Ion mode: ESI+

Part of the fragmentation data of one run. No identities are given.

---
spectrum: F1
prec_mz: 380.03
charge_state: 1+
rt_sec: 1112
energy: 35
mz_array: [311.97]
intensity_array: [100]

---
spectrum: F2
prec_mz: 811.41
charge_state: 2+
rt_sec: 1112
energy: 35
mz_array: [308.16, 665.79, 666.53, 680.13, 680.94, 722.65, 723.39, 727.66, 736.63, 737.50, 788.14, 788.97, 793.38, 794.00, 801.74, 994.43, 995.45, 1065.52, 1066.58, 1164.53, 1165.56, 1166.68, 1221.58, 1222.63, 1223.65]
intensity_array: [3, 6, 10, 43, 14, 14, 2, 4, 100, 23, 17, 8, 7, 6, 3, 4, 3, 6, 4, 15, 16, 3, 7, 6, 2]

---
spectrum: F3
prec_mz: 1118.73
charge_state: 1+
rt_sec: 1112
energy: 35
mz_array: [551.17, 779.80, 905.20, 961.09, 1019.69]
intensity_array: [27, 62, 60, 100, 79]

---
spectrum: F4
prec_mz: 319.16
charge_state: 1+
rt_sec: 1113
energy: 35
mz_array: [112.15, 139.17, 144.11, 145.11, 157.16, 158.18, 159.24, 175.20, 176.21, 201.18, 239.23, 240.19, 258.22, 259.21, 283.04, 284.10, 300.16, 301.12, 302.26]
intensity_array: [4, 3, 28, 6, 20, 59, 9, 100, 14, 4, 3, 4, 22, 10, 2, 2, 77, 99, 24]

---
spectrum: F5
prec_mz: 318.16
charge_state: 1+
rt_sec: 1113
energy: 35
mz_array: [112.14, 144.07, 157.14, 158.19, 175.14, 201.20, 239.21, 240.10, 258.20, 259.19, 283.16, 300.17, 301.22]
intensity_array: [4, 29, 21, 53, 87, 6, 2, 4, 28, 5, 3, 100, 74]

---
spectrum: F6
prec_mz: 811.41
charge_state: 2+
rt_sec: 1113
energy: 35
mz_array: [308.23, 456.05, 665.80, 666.56, 680.08, 680.88, 681.58, 722.22, 723.06, 728.05, 736.69, 737.47, 788.29, 789.06, 793.63, 794.42, 801.99, 994.22, 995.34, 1065.40, 1066.44, 1137.61, 1164.50, 1165.52, 1166.59, 1221.67, 1222.57]
intensity_array: [3, 3, 3, 13, 51, 13, 5, 2, 13, 6, 100, 31, 23, 7, 10, 4, 8, 2, 4, 4, 9, 2, 15, 19, 4, 5, 9]

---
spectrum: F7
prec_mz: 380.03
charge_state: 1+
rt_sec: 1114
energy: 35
mz_array: [311.89]
intensity_array: [100]

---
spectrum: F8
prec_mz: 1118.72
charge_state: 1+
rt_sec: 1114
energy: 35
mz_array: [618.45, 680.66, 699.16, 1027.73, 1091.52, 1095.77]
intensity_array: [15, 4, 15, 100, 6, 31]

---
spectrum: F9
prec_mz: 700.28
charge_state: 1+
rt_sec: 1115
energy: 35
mz_array: [204.89, 234.99, 239.24, 263.15, 271.25, 291.18, 309.09, 311.41, 313.36, 323.22, 324.89, 327.34, 341.18, 342.29, 357.21, 358.76, 440.33, 488.31, 490.07, 519.69, 520.65, 536.20, 553.27, 619.19, 636.20, 654.43, 678.35, 682.32]
intensity_array: [5, 100, 3, 8, 13, 14, 6, 4, 4, 21, 4, 3, 97, 3, 6, 12, 3, 3, 7, 12, 7, 2, 3, 6, 4, 9, 4, 4]

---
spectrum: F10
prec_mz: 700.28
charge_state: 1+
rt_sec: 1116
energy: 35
mz_array: [195.65, 204.90, 217.15, 235.00, 259.32, 263.27, 271.18, 291.31, 307.01, 323.23, 324.88, 341.07, 358.91, 455.39, 490.23, 519.76, 520.36, 537.36, 551.25, 619.04, 625.83]
intensity_array: [2, 10, 4, 100, 3, 6, 5, 9, 4, 8, 2, 89, 4, 2, 4, 3, 15, 3, 3, 2, 4]

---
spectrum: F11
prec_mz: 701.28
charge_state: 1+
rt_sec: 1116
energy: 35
mz_array: [205.30, 235.06, 236.04, 237.29, 244.88, 251.23, 292.34, 325.91, 341.30, 342.06, 360.06, 412.13, 459.20, 487.40, 491.21, 496.37, 498.81, 520.29, 521.20, 536.40, 538.65, 552.43, 611.63, 614.05, 627.39, 633.21, 671.97, 684.46]
intensity_array: [26, 95, 89, 31, 34, 63, 48, 34, 79, 59, 71, 28, 37, 30, 21, 23, 67, 25, 25, 57, 17, 47, 88, 29, 100, 33, 11, 51]

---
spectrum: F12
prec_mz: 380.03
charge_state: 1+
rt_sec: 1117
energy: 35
mz_array: [311.94]
intensity_array: [100]

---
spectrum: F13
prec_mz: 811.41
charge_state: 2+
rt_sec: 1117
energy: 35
mz_array: [308.19, 666.17, 667.13, 680.13, 680.99, 722.67, 723.62, 727.63, 728.40, 736.62, 737.48, 788.24, 788.91, 793.15, 794.00, 801.44, 802.04, 994.37, 995.49, 1065.51, 1066.56, 1164.53, 1165.51, 1166.59, 1221.56, 1222.59]
intensity_array: [3, 13, 3, 46, 10, 13, 3, 4, 3, 100, 22, 15, 6, 5, 7, 2, 3, 3, 3, 6, 6, 16, 14, 4, 6, 5]

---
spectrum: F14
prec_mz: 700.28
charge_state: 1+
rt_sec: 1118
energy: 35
mz_array: [205.14, 235.02, 248.16, 271.26, 291.23, 301.17, 309.32, 323.22, 341.18, 358.68, 475.31, 483.21, 503.39, 519.15, 520.18, 520.80, 626.00, 672.75, 682.37, 685.90]
intensity_array: [10, 100, 2, 6, 18, 2, 4, 9, 83, 12, 2, 2, 4, 2, 11, 4, 5, 6, 3, 5]

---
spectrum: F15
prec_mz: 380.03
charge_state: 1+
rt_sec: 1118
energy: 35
mz_array: [311.97]
intensity_array: [100]

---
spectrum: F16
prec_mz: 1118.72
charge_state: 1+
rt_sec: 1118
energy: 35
mz_array: [485.48]
intensity_array: [100]

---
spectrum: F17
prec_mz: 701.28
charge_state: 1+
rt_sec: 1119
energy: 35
mz_array: [235.30, 323.46, 324.13, 342.07, 359.64, 476.98, 490.30, 491.09, 495.33, 517.15, 521.86, 536.44, 541.75, 553.25, 554.28, 569.30, 587.20, 590.94, 620.43, 632.32, 633.27, 638.93, 657.33, 665.98, 667.39, 676.58, 683.02, 685.08]
intensity_array: [49, 41, 56, 89, 16, 34, 28, 30, 100, 26, 19, 51, 28, 23, 30, 61, 26, 25, 52, 31, 17, 31, 16, 24, 16, 84, 63, 31]

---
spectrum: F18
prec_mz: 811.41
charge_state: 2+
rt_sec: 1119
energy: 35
mz_array: [308.32, 538.35, 666.14, 667.15, 679.85, 680.48, 681.43, 722.60, 723.45, 727.76, 736.63, 737.41, 780.52, 787.86, 788.52, 789.51, 793.17, 794.02, 801.93, 994.48, 1065.51, 1066.46, 1164.49, 1165.57, 1166.73, 1221.55, 1222.59, 1223.73]
intensity_array: [3, 2, 15, 3, 25, 32, 2, 11, 5, 3, 100, 16, 2, 7, 15, 3, 8, 6, 5, 4, 6, 4, 14, 13, 3, 5, 6, 3]

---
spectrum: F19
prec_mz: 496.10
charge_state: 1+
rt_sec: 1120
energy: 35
mz_array: [201.12, 205.21, 212.42, 220.99, 222.33, 223.36, 259.97, 269.36, 281.11, 298.19, 317.10, 325.23, 334.25, 357.15, 365.45, 375.11, 377.16, 393.91, 398.88, 416.13, 438.87, 461.43, 465.85, 478.42, 479.16]
intensity_array: [3, 5, 6, 8, 12, 3, 2, 6, 5, 5, 11, 4, 15, 6, 4, 13, 8, 8, 42, 2, 3, 12, 7, 19, 100]

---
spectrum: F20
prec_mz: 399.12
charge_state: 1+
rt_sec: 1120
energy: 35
mz_array: [160.11, 237.11, 279.13, 382.07]
intensity_array: [28, 100, 3, 2]

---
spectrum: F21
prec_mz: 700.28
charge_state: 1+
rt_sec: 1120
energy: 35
mz_array: [202.35, 205.00, 235.03, 263.49, 270.96, 291.23, 297.37, 323.19, 325.15, 332.85, 341.07, 345.33, 358.54, 359.36, 457.89, 472.40, 490.36, 516.56, 520.19, 538.42, 554.15, 560.28, 612.85, 632.09, 658.96, 681.76, 682.72, 688.31]
intensity_array: [4, 3, 100, 5, 3, 4, 3, 27, 3, 2, 83, 2, 10, 5, 2, 5, 6, 3, 11, 4, 5, 5, 4, 2, 5, 6, 4, 5]

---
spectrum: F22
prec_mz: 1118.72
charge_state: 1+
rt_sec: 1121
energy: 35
mz_array: [648.31, 681.55, 947.96]
intensity_array: [100, 92, 47]

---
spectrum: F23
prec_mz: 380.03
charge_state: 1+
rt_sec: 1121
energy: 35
mz_array: [311.90]
intensity_array: [100]

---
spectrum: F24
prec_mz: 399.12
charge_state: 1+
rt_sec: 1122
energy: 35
mz_array: [160.10, 237.00, 279.09]
intensity_array: [26, 100, 3]

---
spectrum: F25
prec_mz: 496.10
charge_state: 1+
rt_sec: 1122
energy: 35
mz_array: [160.05, 194.89, 248.69, 250.21, 261.37, 264.61, 271.24, 283.27, 331.19, 351.07, 359.14, 365.38, 375.18, 398.93, 432.12, 450.13, 455.13, 461.30, 478.35, 479.10, 481.58]
intensity_array: [4, 7, 4, 6, 2, 5, 5, 30, 15, 16, 5, 3, 46, 52, 11, 9, 3, 4, 60, 100, 8]

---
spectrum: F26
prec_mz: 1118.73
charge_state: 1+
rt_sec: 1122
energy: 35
mz_array: [502.43, 649.29, 874.04, 1060.37]
intensity_array: [100, 60, 27, 30]

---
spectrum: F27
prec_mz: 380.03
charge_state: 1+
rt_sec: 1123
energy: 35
mz_array: [311.92]
intensity_array: [100]

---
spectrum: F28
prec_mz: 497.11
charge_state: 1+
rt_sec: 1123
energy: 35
mz_array: [160.21, 190.19, 227.42, 260.22, 297.55, 298.86, 317.93, 350.23, 361.89, 374.73, 381.14, 383.23, 392.22, 399.74, 414.91, 418.92, 422.08, 425.71, 433.81, 447.99, 450.65, 453.24, 461.18, 465.26, 479.32, 480.30, 482.24]
intensity_array: [31, 13, 7, 5, 2, 6, 2, 3, 3, 3, 3, 3, 9, 35, 7, 5, 17, 12, 24, 44, 4, 7, 3, 7, 100, 11, 35]

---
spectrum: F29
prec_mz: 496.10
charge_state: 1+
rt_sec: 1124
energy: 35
mz_array: [219.21, 267.23, 267.99, 271.24, 280.23, 283.04, 287.27, 299.13, 318.31, 358.53, 375.46, 376.80, 378.87, 390.43, 395.07, 398.81, 423.00, 450.56, 475.42, 476.24, 477.10, 478.58, 479.42]
intensity_array: [3, 3, 7, 2, 2, 9, 8, 4, 6, 2, 2, 5, 4, 11, 7, 100, 2, 9, 3, 4, 3, 94, 18]

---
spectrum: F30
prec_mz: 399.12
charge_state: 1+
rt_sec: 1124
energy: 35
mz_array: [160.11, 237.04, 279.07, 382.10]
intensity_array: [28, 100, 3, 2]

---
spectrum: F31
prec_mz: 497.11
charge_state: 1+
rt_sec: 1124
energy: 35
mz_array: [160.17, 199.20, 235.37, 283.03, 286.95, 317.04, 317.98, 329.41, 336.22, 350.29, 359.16, 374.98, 376.29, 390.67, 399.70, 435.23, 438.28, 446.91, 452.20, 460.05, 461.23, 465.10, 469.16, 476.97, 478.25, 479.23, 480.02, 489.63]
intensity_array: [41, 5, 5, 8, 14, 13, 20, 13, 16, 10, 4, 60, 16, 10, 5, 5, 15, 4, 8, 14, 18, 13, 3, 51, 67, 100, 30, 9]

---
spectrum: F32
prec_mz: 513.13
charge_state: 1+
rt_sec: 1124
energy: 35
mz_array: [174.51, 398.49, 417.95, 437.35, 481.34, 496.57]
intensity_array: [20, 44, 100, 84, 36, 64]

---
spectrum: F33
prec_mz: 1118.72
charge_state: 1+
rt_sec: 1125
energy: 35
mz_array: [635.47, 1055.06, 1101.63]
intensity_array: [35, 27, 100]

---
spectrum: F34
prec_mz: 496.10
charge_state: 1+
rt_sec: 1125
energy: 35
mz_array: [177.07, 196.10, 229.34, 265.60, 268.14, 330.99, 364.15, 374.07, 375.28, 386.29, 399.03, 423.00, 449.89, 452.35, 454.90, 458.99, 467.58, 477.40, 478.30, 479.26]
intensity_array: [6, 4, 3, 8, 4, 13, 5, 16, 20, 5, 52, 8, 5, 4, 3, 3, 14, 12, 44, 100]

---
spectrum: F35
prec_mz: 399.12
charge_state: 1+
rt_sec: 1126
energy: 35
mz_array: [160.09, 237.06, 279.14]
intensity_array: [28, 100, 3]

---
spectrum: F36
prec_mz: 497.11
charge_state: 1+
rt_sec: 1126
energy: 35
mz_array: [159.87, 177.56, 221.21, 225.13, 283.10, 318.03, 349.91, 374.97, 382.66, 397.19, 399.84, 409.39, 420.03, 427.55, 429.98, 435.88, 440.77, 441.70, 447.25, 450.87, 451.76, 453.69, 464.97, 470.99, 476.51, 478.06, 479.14, 480.04]
intensity_array: [21, 3, 5, 10, 2, 12, 24, 14, 4, 3, 11, 5, 10, 5, 6, 7, 3, 4, 8, 4, 5, 4, 12, 6, 5, 19, 100, 27]

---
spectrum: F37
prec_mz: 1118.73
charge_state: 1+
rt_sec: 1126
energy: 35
mz_array: [817.18, 875.89, 878.51, 984.94]
intensity_array: [38, 50, 100, 28]

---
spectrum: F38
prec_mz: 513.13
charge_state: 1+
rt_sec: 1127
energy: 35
mz_array: [278.07, 337.03, 356.30, 381.32, 397.24, 398.47, 432.97, 466.30, 468.20, 469.49, 494.55]
intensity_array: [25, 46, 22, 36, 11, 37, 17, 25, 100, 17, 15]

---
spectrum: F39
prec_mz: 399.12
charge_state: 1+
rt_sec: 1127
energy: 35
mz_array: [160.12, 237.04, 279.03]
intensity_array: [26, 100, 3]

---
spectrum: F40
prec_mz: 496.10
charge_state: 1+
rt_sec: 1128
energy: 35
mz_array: [189.31, 193.01, 220.99, 268.18, 349.18, 375.20, 377.86, 398.75, 405.43, 406.46, 433.38, 436.78, 441.42, 451.37, 467.77, 477.07, 478.56, 479.24, 486.93]
intensity_array: [3, 3, 8, 14, 6, 37, 14, 58, 22, 18, 4, 10, 26, 7, 8, 28, 100, 98, 20]

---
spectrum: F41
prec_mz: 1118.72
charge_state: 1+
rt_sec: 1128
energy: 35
mz_array: [909.40, 956.45, 1019.27, 1059.48]
intensity_array: [71, 41, 100, 87]

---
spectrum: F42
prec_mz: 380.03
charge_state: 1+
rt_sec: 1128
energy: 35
mz_array: [311.96]
intensity_array: [100]

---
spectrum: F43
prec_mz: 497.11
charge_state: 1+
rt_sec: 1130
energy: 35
mz_array: [147.25, 182.03, 262.04, 283.06, 299.90, 333.08, 375.10, 377.22, 400.06, 406.84, 415.13, 419.18, 425.23, 438.41, 441.89, 442.50, 451.12, 453.07, 456.05, 460.20, 461.03, 465.02, 477.67, 478.98, 480.22, 481.93, 488.04, 497.17]
intensity_array: [5, 6, 5, 6, 6, 4, 18, 11, 46, 7, 13, 12, 5, 4, 5, 9, 14, 10, 4, 6, 12, 8, 5, 100, 24, 5, 13, 10]

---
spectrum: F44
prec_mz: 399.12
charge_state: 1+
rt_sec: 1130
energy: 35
mz_array: [160.18, 237.16, 279.13]
intensity_array: [24, 100, 5]

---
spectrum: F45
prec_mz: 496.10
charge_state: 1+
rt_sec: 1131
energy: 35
mz_array: [169.41, 256.44, 267.23, 283.31, 288.19, 299.37, 324.40, 325.36, 334.27, 343.29, 374.98, 397.94, 399.10, 403.51, 411.23, 415.16, 426.30, 450.25, 452.19, 452.83, 453.84, 460.17, 469.25, 477.96, 479.20, 480.97]
intensity_array: [11, 4, 4, 7, 3, 10, 3, 3, 7, 5, 9, 7, 17, 4, 8, 14, 4, 7, 3, 3, 3, 5, 8, 26, 100, 4]

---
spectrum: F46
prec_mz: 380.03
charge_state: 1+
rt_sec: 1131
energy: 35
mz_array: [311.97]
intensity_array: [100]

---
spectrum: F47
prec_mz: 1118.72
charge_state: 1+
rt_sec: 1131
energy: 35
mz_array: [968.87, 1091.69]
intensity_array: [100, 55]

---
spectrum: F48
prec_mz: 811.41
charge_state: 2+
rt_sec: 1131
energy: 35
mz_array: [308.28, 456.31, 666.11, 666.98, 680.08, 681.00, 722.29, 723.04, 727.79, 736.60, 737.48, 788.14, 789.05, 793.14, 793.95, 801.77, 994.47, 995.46, 1065.55, 1066.54, 1164.58, 1165.55, 1166.53, 1221.56, 1222.58]
intensity_array: [2, 2, 12, 3, 50, 9, 7, 9, 4, 100, 20, 17, 5, 5, 4, 7, 4, 2, 8, 4, 15, 9, 4, 6, 5]

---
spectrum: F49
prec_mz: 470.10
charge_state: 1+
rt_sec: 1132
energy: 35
mz_array: [162.13, 323.98]
intensity_array: [25, 100]

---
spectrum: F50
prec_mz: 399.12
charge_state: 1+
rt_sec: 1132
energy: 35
mz_array: [160.17, 202.09, 237.04, 279.14, 344.98, 381.15]
intensity_array: [23, 2, 100, 6, 3, 3]

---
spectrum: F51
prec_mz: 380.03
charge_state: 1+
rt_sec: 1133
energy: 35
mz_array: [311.94]
intensity_array: [100]
